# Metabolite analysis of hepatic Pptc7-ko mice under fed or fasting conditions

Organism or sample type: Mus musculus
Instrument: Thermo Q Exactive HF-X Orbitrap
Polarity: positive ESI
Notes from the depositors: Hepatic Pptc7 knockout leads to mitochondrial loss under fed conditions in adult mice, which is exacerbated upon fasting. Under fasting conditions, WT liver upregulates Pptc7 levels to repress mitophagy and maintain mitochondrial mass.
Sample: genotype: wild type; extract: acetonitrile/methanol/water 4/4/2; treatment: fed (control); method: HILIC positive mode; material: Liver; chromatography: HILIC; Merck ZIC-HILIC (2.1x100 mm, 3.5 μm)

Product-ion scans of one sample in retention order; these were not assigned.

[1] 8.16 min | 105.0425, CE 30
[60.081, 65%] [61.085, 100%] [84.103, 20%]

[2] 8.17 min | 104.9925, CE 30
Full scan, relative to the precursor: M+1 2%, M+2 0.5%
[59.069, 25%] [60.081, 73%] [61.085, 100%] [68.063, 23%]

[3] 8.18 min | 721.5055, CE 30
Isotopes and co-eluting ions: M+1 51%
[59.061, 100%]

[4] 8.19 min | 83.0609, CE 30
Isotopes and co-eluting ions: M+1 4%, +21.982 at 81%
[56.050, 3%] [83.061, 100%]

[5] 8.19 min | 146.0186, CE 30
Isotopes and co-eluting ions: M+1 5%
[54.049, 94%] [62.012, 100%] [84.992, 86%] [119.048, 94%]

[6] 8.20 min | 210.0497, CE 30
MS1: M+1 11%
[117.988, 1%] [151.123, 1%] [168.077, 1%] [193.133, 1%] [210.050, 100%]

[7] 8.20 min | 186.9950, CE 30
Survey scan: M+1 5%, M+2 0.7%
[104.993, 100%]

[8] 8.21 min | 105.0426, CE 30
[60.081, 59%] [61.085, 100%] [63.918, 26%] [74.933, 29%]

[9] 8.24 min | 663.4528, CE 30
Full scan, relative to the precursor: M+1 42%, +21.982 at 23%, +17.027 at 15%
[57.071, 2%] [383.140, 8%] [439.203, 42%] [495.265, 100%] [551.328, 15%]

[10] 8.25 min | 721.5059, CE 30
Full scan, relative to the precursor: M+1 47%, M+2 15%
[59.061, 100%] [146.982, 2%]

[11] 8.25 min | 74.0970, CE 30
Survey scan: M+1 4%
[56.050, 2%] [57.034, 1%] [57.045, 1%] [58.066, 1%] [74.097, 100%]

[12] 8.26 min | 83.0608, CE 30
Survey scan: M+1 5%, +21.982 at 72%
[56.050, 3%] [83.061, 100%]

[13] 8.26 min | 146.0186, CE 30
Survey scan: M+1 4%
[56.999, 87%] [134.908, 100%]

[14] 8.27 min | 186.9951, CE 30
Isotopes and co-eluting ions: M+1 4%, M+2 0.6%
[104.993, 100%]

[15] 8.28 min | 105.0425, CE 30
[60.081, 100%] [61.085, 99%] [62.901, 27%] [64.901, 31%]

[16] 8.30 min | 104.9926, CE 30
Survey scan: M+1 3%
[60.081, 61%] [61.085, 100%] [91.058, 25%]

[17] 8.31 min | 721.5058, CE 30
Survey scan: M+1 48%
[59.061, 100%]

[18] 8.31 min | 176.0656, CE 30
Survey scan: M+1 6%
[82.066, 1%] [87.045, 1%] [111.044, 1%] [117.055, 2%] [128.070, 1%] [130.050, 1%] [135.003, 1%] [159.047, 1%] [176.066, 100%]

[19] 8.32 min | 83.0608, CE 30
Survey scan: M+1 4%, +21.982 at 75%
[56.050, 3%] [83.061, 100%]

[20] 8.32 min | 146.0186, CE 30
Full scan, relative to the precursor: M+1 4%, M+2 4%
[68.991, 67%] [84.081, 80%] [128.107, 100%] [138.021, 74%] [140.970, 66%]

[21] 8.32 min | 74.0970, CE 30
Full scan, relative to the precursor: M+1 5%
[56.050, 3%] [57.034, 1%] [57.045, 4%] [74.097, 100%]

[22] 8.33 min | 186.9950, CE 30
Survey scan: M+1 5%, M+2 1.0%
[104.993, 100%]

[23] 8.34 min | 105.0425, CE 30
[60.026, 21%] [60.081, 47%] [61.079, 24%] [61.085, 100%]

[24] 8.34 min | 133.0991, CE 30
[86.097, 25%] [87.100, 100%]

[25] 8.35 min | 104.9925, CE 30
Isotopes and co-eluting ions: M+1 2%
[60.081, 78%] [61.085, 100%] [85.889, 34%]

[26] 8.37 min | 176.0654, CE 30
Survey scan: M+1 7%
[135.003, 1%] [176.066, 100%]

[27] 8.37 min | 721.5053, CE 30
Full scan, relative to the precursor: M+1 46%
[59.061, 100%] [146.982, 2%]

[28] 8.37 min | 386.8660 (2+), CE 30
[58.066, 61%] [140.143, 100%] [141.146, 5%] [270.203, 8%] [382.328, 5%] [409.339, 11%] [494.453, 4%] [521.464, 12%] [522.467, 2%] [633.589, 15%] [634.592, 3%]

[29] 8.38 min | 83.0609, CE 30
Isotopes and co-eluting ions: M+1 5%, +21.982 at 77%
[55.030, 1%] [55.055, 1%] [56.050, 4%] [56.051, 1%] [83.061, 100%]

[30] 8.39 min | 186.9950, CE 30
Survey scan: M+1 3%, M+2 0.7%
[104.993, 100%]

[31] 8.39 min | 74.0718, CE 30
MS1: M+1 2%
[57.045, 100%] [74.072, 44%]

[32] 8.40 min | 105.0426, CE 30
[52.900, 17%] [60.081, 63%] [61.085, 100%] [75.008, 18%] [85.051, 18%] [99.101, 18%]

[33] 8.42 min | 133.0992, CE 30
[86.097, 21%] [87.100, 100%] [99.106, 4%]

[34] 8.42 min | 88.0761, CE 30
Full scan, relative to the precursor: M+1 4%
[52.057, 10%] [59.050, 51%] [71.061, 13%] [88.076, 100%]

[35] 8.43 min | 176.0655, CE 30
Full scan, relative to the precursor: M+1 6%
[87.044, 1%] [117.055, 1%] [135.003, 1%] [176.066, 100%]

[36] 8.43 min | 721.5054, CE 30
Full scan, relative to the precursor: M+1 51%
[59.061, 100%] [146.982, 5%]

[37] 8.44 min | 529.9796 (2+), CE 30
[140.143, 100%] [141.147, 4%] [417.294, 3%] [473.917, 3%] [556.430, 13%] [641.544, 2%] [668.555, 18%] [669.557, 3%] [695.566, 14%] [696.569, 3%] [780.680, 15%] [781.682, 4%] [807.691, 33%] [808.693, 8%] [834.701, 3%] [919.816, 27%] [920.818, 8%] [946.827, 5%]

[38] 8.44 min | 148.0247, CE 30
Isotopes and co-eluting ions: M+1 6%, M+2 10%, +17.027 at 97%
[88.022, 19%] [148.025, 100%]

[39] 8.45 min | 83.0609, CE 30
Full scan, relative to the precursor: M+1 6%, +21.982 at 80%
[55.913, 1%] [56.050, 4%] [83.061, 100%]

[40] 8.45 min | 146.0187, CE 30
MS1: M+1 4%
[67.913, 80%] [70.942, 100%]

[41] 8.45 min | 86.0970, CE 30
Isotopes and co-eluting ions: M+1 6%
[56.050, 1%] [69.070, 6%] [71.074, 5%] [86.097, 100%]

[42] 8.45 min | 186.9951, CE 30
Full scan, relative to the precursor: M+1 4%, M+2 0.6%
[104.993, 100%]

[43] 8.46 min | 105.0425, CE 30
[53.932, 40%] [60.081, 98%] [61.085, 100%] [99.032, 52%]

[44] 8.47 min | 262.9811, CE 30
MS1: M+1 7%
[104.993, 100%]

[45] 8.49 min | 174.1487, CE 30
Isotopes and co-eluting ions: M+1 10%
[130.123, 1%] [174.149, 100%]

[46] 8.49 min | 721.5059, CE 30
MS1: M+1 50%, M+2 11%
[59.061, 100%]

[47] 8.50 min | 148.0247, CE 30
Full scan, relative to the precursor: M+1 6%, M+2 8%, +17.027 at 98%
[88.022, 17%] [148.025, 100%]

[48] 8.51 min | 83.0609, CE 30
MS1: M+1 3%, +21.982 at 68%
[56.050, 4%] [73.973, 1%] [74.001, 1%] [83.061, 100%]

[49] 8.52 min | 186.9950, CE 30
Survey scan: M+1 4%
[104.993, 100%]

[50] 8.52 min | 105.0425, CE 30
[61.085, 100%] [71.720, 33%] [95.985, 36%] [98.767, 32%]

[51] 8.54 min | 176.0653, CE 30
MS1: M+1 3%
[118.086, 1%] [176.066, 100%]
